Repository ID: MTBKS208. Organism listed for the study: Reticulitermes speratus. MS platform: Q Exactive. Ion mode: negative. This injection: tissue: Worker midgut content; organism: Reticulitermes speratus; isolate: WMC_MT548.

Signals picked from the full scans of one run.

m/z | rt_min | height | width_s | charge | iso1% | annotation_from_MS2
297.153 | 6.63 | 7.4e4 | 12 | - | - |
437.290 | 7.60 | 5.6e4 | 9 | - | - |
391.285 | 7.63 | 1.1e5 | 9 | 1 | 31 |
309.174 | 7.73 | 8.6e4 | 9 | - | - |
311.168 | 8.01 | 4.2e5 | 23 | 1 | 20 |
308.935 | 8.01 | 6.9e4 | 948 | - | - |
379.155 | 8.01 | 5.1e4 | 8 | - | - |
433.871 | 8.33 | 5.8e4 | 72 | - | - |
311.168 | 8.57 | 2.6e5 | 10 | 1 | 19 |
254.975 | 8.68 | 5.6e4 | 803 | - | - |
619.288 | 8.91 | 7.9e4 | 11 | 1 | 30 |
595.288 | 8.97 | 1.4e5 | 11 | 1 | 31 | LPI 18:2, C27H49O12P [M-H]-
336.858 | 9.76 | 1.8e5 | 8 | - | - |
472.833 | 9.76 | 6.8e4 | 8 | - | - |
595.288 | 9.80 | 6.0e4 | 11 | - | - |
325.184 | 10.01 | 5.2e5 | 18 | 1 | 25 |
297.243 | 10.01 | 8.1e4 | 382 | - | - |
241.892 | 10.01 | 5.8e4 | 485 | - | - |
393.171 | 10.05 | 4.7e4 | 27 | - | - |
293.179 | 10.08 | 3.0e5 | 9 | 1 | 17 |
336.858 | 10.34 | 1.6e5 | 8 | - | - |
472.833 | 10.34 | 7.7e4 | 8 | - | - |
335.862 | 10.34 | 5.9e4 | 11 | - | - |
336.859 | 10.61 | 6.7e4 | 7 | - | - |
325.184 | 10.71 | 2.6e5 | 11 | 1 | 17 |
564.330 | 10.74 | 7.3e4 | 12 | 1 | 23 |
461.359 | 10.87 | 5.8e4 | 12 | - | - |
285.207 | 10.93 | 8.4e4 | 10 | - | - |
336.858 | 10.93 | 6.3e4 | 14 | - | - |
476.277 | 11.17 | 1.4e5 | 10 | 1 | 31 |
356.830 | 11.22 | 5.7e4 | 20 | - | - |
500.783 | 11.22 | 4.9e4 | 11 | - | - |
336.859 | 11.25 | 1.8e5 | 7 | 1 | 18 |
335.862 | 11.25 | 7.1e4 | 7 | - | - |
349.867 | 11.25 | 4.6e4 | 12 | - | - |
564.330 | 11.60 | 4.6e4 | 12 | - | - |
698.910 | 11.65 | 8.2e4 | 44 | - | - |
792.897 | 11.65 | 6.2e4 | 31 | - | - |
597.304 | 11.75 | 1.2e5 | 12 | 1 | 30 | LPI 18:1, C27H51O12P [M-H]-
349.205 | 11.92 | 9.6e5 | 9 | 1 | 21 |
417.192 | 11.92 | 8.6e4 | 9 | - | - |
479.166 | 11.95 | 4.9e4 | 42 | - | - |
337.205 | 11.98 | 5.9e4 | 11 | - | - |
528.272 | 12.01 | 1.6e5 | 10 | 1 | 30 |
306.937 | 12.01 | 1.2e5 | 1842 | - | - |
476.277 | 12.01 | 1.1e5 | 12 | 1 | 25 |
407.187 | 12.12 | 4.7e4 | 14 | - | - |
339.199 | 12.15 | 5.3e5 | 14 | 1 | 20 |
504.272 | 12.24 | 7.4e5 | 10 | 1 | 25 |
572.259 | 12.24 | 9.1e4 | 8 | 1 | 40 |
336.858 | 12.35 | 3.2e5 | 7 | - | - |
320.886 | 12.35 | 2.6e5 | 11 | - | - |
307.856 | 12.35 | 2.3e5 | 9 | - | - |
335.862 | 12.35 | 9.6e4 | 7 | - | - |
472.833 | 12.35 | 8.8e4 | 7 | - | - |
466.816 | 12.35 | 8.7e4 | 7 | - | - |
375.843 | 12.35 | 6.0e4 | 30 | - | - |
334.864 | 12.35 | 5.5e4 | 11 | - | - |
521.773 | 12.35 | 5.1e4 | 8 | - | - |
404.846 | 12.35 | 4.9e4 | 7 | - | - |
597.304 | 12.57 | 1.0e5 | 12 | 1 | 29 |
540.329 | 12.66 | 6.9e4 | 13 | 1 | 33 |
339.199 | 12.89 | 2.2e5 | 12 | 1 | 22 |
248.909 | 13.34 | 6.0e4 | 1307 | - | - |
566.345 | 13.62 | 3.1e5 | 14 | 1 | 29 |
383.291 | 13.62 | 1.1e5 | 11 | 1 | 27 |
540.329 | 13.62 | 5.6e4 | 11 | 1 | 31 |
478.293 | 14.12 | 4.2e5 | 11 | 1 | 25 |
546.280 | 14.12 | 5.0e4 | 11 | - | - |
303.913 | 14.27 | 6.3e4 | 1681 | - | - |
321.210 | 14.49 | 5.8e4 | 9 | - | - |
566.345 | 14.55 | 2.3e5 | 15 | 1 | 29 |
409.306 | 14.72 | 4.3e5 | 11 | 1 | 27 |
477.293 | 14.72 | 5.7e4 | 11 | - | - |
473.282 | 14.90 | 1.4e5 | 10 | 1 | 29 |
478.293 | 14.99 | 4.7e5 | 13 | 1 | 25 |
336.858 | 14.99 | 1.0e5 | 6 | - | - |
546.280 | 14.99 | 5.9e4 | 13 | - | - |
472.833 | 14.99 | 5.8e4 | 7 | - | - |
346.889 | 15.02 | 6.5e4 | 9 | - | - |
335.861 | 15.02 | 5.0e4 | 9 | - | - |
338.858 | 15.02 | 4.7e4 | 11 | - | - |
506.287 | 15.17 | 9.0e5 | 11 | 1 | 27 |
574.275 | 15.17 | 1.2e5 | 11 | 1 | 34 |
336.858 | 15.56 | 1.8e5 | 5 | - | - |
307.856 | 15.56 | 1.8e5 | 9 | - | - |
472.834 | 15.56 | 7.9e4 | 7 | - | - |
335.861 | 15.56 | 6.9e4 | 7 | - | - |
346.889 | 15.56 | 6.5e4 | 9 | - | - |
375.843 | 15.56 | 6.2e4 | 9 | - | - |
466.815 | 15.56 | 5.4e4 | 8 | - | - |
404.846 | 15.56 | 5.1e4 | 9 | - | - |
456.861 | 15.60 | 4.9e4 | 411 | - | - |
239.949 | 15.92 | 5.5e4 | 34 | - | - |
420.841 | 16.11 | 1.6e5 | 7 | - | - |
498.783 | 16.11 | 1.1e5 | 8 | - | - |
436.815 | 16.11 | 9.0e4 | 7 | 1 | 46 |
326.903 | 16.11 | 7.4e4 | 88 | - | - |
469.780 | 16.11 | 6.1e4 | 9 | - | - |
375.843 | 16.11 | 5.9e4 | 9 | - | - |
